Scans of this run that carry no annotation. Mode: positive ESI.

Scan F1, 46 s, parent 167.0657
84.959   14, 94.000   29, 162.001   21, 167.066   100

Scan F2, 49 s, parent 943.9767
399.018   100, 519.901   43, 623.051   54, 642.927   46, 695.081   57, 736.805   49,
744.685   46, 773.041   27, 786.929   68, 843.942   65

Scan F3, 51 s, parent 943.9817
360.978   12, 469.916   5, 503.035   8, 624.812   8, 653.788   6, 658.655   9,
662.674   16, 715.910   8, 744.658   8, 758.717   10, 785.695   12, 824.643   7,
922.012   11, 943.995   100

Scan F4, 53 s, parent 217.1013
87.079   14, 176.951   16, 179.910   15, 181.081   16, 201.133   14, 207.051   12,
217.104   100

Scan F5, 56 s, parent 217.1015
126.101   8, 135.085   16, 157.079   15, 175.055   19, 180.948   21, 191.053   17,
192.949   8, 198.956   12, 199.026   8, 201.006   12, 214.035   16, 217.104   100

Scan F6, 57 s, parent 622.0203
184.967   77, 259.949   80, 267.944   91, 274.942   74, 290.919   94, 291.939   74,
393.967   100, 393.976   86, 423.908   77, 455.043   83, 477.802   77, 502.816   100,
508.867   91, 558.000   86

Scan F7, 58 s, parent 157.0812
113.051   19, 128.032   10, 139.072   16, 141.030   13, 146.986   13, 157.083   100

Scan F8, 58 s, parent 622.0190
215.000   54, 248.958   37, 267.935   49, 290.929   49, 331.958   73, 332.954   37,
351.958   58, 358.949   100, 392.032   49, 393.967   39, 408.442   56, 445.073   41,
456.170   56, 504.900   49

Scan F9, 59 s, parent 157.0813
102.968   12, 122.042   18, 139.074   16, 157.085   100

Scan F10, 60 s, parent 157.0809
90.978   16, 97.994   19, 111.011   18, 112.075   15, 120.980   14, 133.976   18,
138.055   12, 138.994   17, 142.983   17, 157.084   100

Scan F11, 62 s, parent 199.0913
152.041   15, 156.969   13, 157.039   9, 158.034   15, 158.064   14, 166.033   18,
176.983   10, 180.203   10, 181.097   14, 181.164   12, 182.050   14, 189.060   17,
190.220   7, 199.093   100

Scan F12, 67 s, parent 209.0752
119.880   5, 143.997   15, 149.064   24, 155.180   16, 159.099   20, 168.056   29,
191.025   28, 192.089   28, 196.137   17, 200.941   19, 207.059   19, 209.078   100

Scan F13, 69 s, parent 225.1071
141.959   100, 149.133   81, 158.964   74, 183.065   93, 207.057   93

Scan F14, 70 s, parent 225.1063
105.036   16, 134.092   15, 135.083   18, 141.961   26, 147.118   21, 159.975   25,
179.104   20, 184.988   14, 209.116   19, 225.110   100

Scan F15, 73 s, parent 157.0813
95.079   16, 95.974   14, 120.978   12, 139.060   12, 140.079   16, 140.955   13,
141.092   18, 157.083   100

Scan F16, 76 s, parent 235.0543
95.084   15, 101.055   18, 127.038   11, 153.022   27, 163.007   22, 183.102   24,
201.119   17, 235.054   100

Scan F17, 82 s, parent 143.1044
83.080   13, 83.093   23, 84.959   26, 85.062   13, 97.099   19, 107.086   15,
124.975   17, 125.096   51, 126.098   18, 143.107   100

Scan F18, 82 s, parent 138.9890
84.959   38, 91.029   22, 93.027   11, 97.996   20, 102.970   24, 116.003   24,
120.983   100, 121.006   15, 134.944   18, 138.992   59

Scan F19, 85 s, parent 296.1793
136.071   11, 166.090   8, 183.099   100, 183.210   9, 184.103   19, 185.097   12,
232.015   8, 253.051   13, 273.056   8, 275.081   9, 277.050   11, 279.198   8,
279.914   6

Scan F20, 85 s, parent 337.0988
91.033   39, 176.026   67, 183.102   61, 189.926   94, 215.062   76, 225.049   100,
225.110   100, 229.073   64, 259.988   61, 263.074   85, 295.245   58, 335.150   64,
335.208   58, 335.321   82

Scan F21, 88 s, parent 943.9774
213.837   18, 264.066   82, 420.095   64, 489.897   45, 511.801   100, 520.774   39,
690.029   64, 714.723   64, 786.650   70, 792.952   64, 861.195   48, 919.318   52

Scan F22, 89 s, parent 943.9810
181.020   100, 365.141   91, 507.682   50, 717.730   59, 839.829   68, 841.289   27,
851.068   82

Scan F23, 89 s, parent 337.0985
107.085   25, 178.079   27, 179.066   30, 183.094   27, 206.090   50, 213.025   30,
230.051   37, 269.884   21, 274.896   26, 300.899   22, 310.887   29, 317.091   23,
321.100   19, 337.103   100

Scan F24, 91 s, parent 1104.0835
165.088   17, 181.081   4, 183.057   6, 183.099   100, 184.103   11, 507.812   8,
702.720   7, 738.660   6, 843.797   4, 860.622   7, 892.614   8, 943.998   6,
944.050   7, 952.821   7

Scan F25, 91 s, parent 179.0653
125.990   33, 144.064   22, 144.984   23, 155.836   6, 161.060   30, 161.887   22,
162.984   27, 168.036   42, 172.030   27, 179.067   100

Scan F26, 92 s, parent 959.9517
450.796   28, 463.018   18, 562.743   12, 574.692   13, 582.721   23, 604.795   18,
678.983   19, 680.842   12, 751.636   12, 765.860   17, 859.547   15, 861.937   11,
902.003   13, 959.956   100

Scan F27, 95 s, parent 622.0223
245.944   12, 246.882   12, 285.953   10, 289.943   11, 307.957   10, 311.938   12,
329.948   10, 337.098   12, 413.973   10, 431.857   12, 511.502   10, 540.002   13,
579.005   10, 622.029   100

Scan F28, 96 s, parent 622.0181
183.981   59, 225.922   65, 254.922   65, 267.083   53, 287.950   65, 289.944   65,
308.937   59, 331.947   57, 351.953   57, 352.821   55, 435.025   61, 470.416   100,
478.005   53, 518.983   59

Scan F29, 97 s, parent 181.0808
97.970   29, 141.958   18, 142.120   5, 144.000   12, 150.957   7, 153.125   7,
157.971   12, 158.001   9, 158.969   9, 159.968   7, 165.087   13, 175.986   13,
177.983   8, 181.082   100

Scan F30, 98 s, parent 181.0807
105.019   8, 111.970   8, 112.949   6, 128.991   7, 131.033   10, 139.006   7,
141.957   15, 143.997   7, 157.959   9, 159.968   17, 162.005   8, 175.986   8,
177.975   7, 181.084   100

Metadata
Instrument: maXis
Method: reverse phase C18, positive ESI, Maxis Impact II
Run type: blank
Title: Lululemon clothes study
Accession: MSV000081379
